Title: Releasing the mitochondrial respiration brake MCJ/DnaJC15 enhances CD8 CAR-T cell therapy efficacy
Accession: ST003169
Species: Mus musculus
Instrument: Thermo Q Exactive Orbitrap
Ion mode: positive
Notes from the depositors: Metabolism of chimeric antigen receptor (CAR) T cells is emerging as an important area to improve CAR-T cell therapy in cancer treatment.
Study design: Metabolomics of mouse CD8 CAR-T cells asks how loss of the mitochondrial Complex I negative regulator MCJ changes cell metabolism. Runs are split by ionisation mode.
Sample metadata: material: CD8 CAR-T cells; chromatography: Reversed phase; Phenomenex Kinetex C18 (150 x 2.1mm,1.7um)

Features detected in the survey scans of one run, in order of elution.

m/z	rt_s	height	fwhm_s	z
302.100	122	1.3e5	6	-
786.655	122	9.2e4	11	-
782.532	122	8.4e4	3	-
678.471	122	8.1e4	8	-
738.456	122	6.9e4	5	-
562.314	122	6.1e4	3	-
916.519	122	6.1e4	6	-
90.055	122	5.0e4	2	-
571.359	122	4.8e4	4	-
179.143	122	4.6e4	2	-
830.569	122	2.8e5	17	1
814.560	122	2.0e5	14	-
443.233	122	1.5e5	3	-
195.138	122	1.3e5	6	-
251.164	122	1.1e5	11	-
482.324	122	1.1e5	12	-
612.376	122	1.0e5	9	-
277.216	122	9.9e4	3	-
688.419	122	9.2e4	14	-
772.586	122	8.2e4	11	-
728.521	122	7.7e4	13	-
918.534	122	7.6e4	11	-
311.222	122	7.1e4	6	-
717.591	122	7.0e4	10	-
353.230	123	9.6e5	3	1
313.237	123	7.0e5	3	-
299.110	123	2.6e5	3	-
277.128	123	2.1e5	2	-
492.272	123	1.8e5	4	-
622.372	123	1.7e5	8	-
523.359	123	1.7e5	10	-
620.393	123	1.3e5	10	-
322.186	123	1.3e5	2	-
706.584	123	9.6e4	12	-
648.388	123	9.4e4	11	-
419.750	123	8.7e4	17	-
348.326	123	8.5e4	10	-
213.600	123	7.8e4	2	-
312.326	123	7.6e4	5	-
253.144	123	6.9e4	11	-
405.285	123	4.2e5	3	1
231.251	123	3.5e5	3	-
597.360	123	3.3e5	8	-
725.558	123	3.2e5	13	-
820.585	123	2.0e5	11	-
816.594	123	1.5e5	12	-
89.955	123	1.3e5	15	-
570.356	123	1.3e5	10	-
281.175	123	1.1e5	3	-
90.008	123	1.0e5	6	-
718.575	123	9.7e4	11	-
608.804	123	8.9e4	8	2
398.340	123	8.2e4	7	-
185.117	123	8.2e4	4	-
348.274	123	7.5e4	2	-
740.435	123	7.1e4	3	-
286.274	123	6.6e4	3	-
720.445	123	5.6e4	2	-
143.107	123	5.2e4	2	-
804.552	123	7.0e5	28	-
524.371	123	5.0e5	13	1
744.555	123	3.1e5	16	-
744.591	123	2.7e5	15	1
813.685	123	2.5e5	14	1
777.563	123	2.5e5	19	1
640.383	123	2.3e5	10	-
692.414	123	2.1e5	9	1
442.353	123	1.9e5	3	-
622.408	123	1.9e5	12	1
732.446	123	1.7e5	9	1
902.540	123	1.5e5	14	-
576.330	123	1.4e5	4	-
370.355	123	1.4e5	12	-
84.510	123	1.2e5	14	-
787.669	123	1.2e5	12	1
722.425	123	1.1e5	10	-
650.367	123	1.1e5	6	-
704.414	123	1.1e5	7	-
542.322	123	1.0e5	11	-
432.258	123	1.0e5	11	-
736.577	123	9.6e4	10	-
618.377	123	9.3e4	9	-
290.211	123	8.4e4	4	-
794.606	123	8.3e4	11	-
894.534	123	7.7e4	8	-
610.337	123	6.7e4	13	-
839.563	123	6.2e4	2	-
277.201	123	6.1e4	1	-
592.361	123	5.6e4	3	-
538.314	123	5.3e4	2	-
223.133	123	5.3e4	3	-
84.621	123	5.1e4	10	-
177.127	123	4.9e4	3	-
158.154	123	4.3e4	2	-
834.603	123	4.4e5	15	1
636.388	123	4.2e5	10	1
78.175	123	4.0e5	12	-
87.064	123	3.6e5	15	-
650.403	123	2.4e5	11	1
788.544	123	1.7e5	7	1
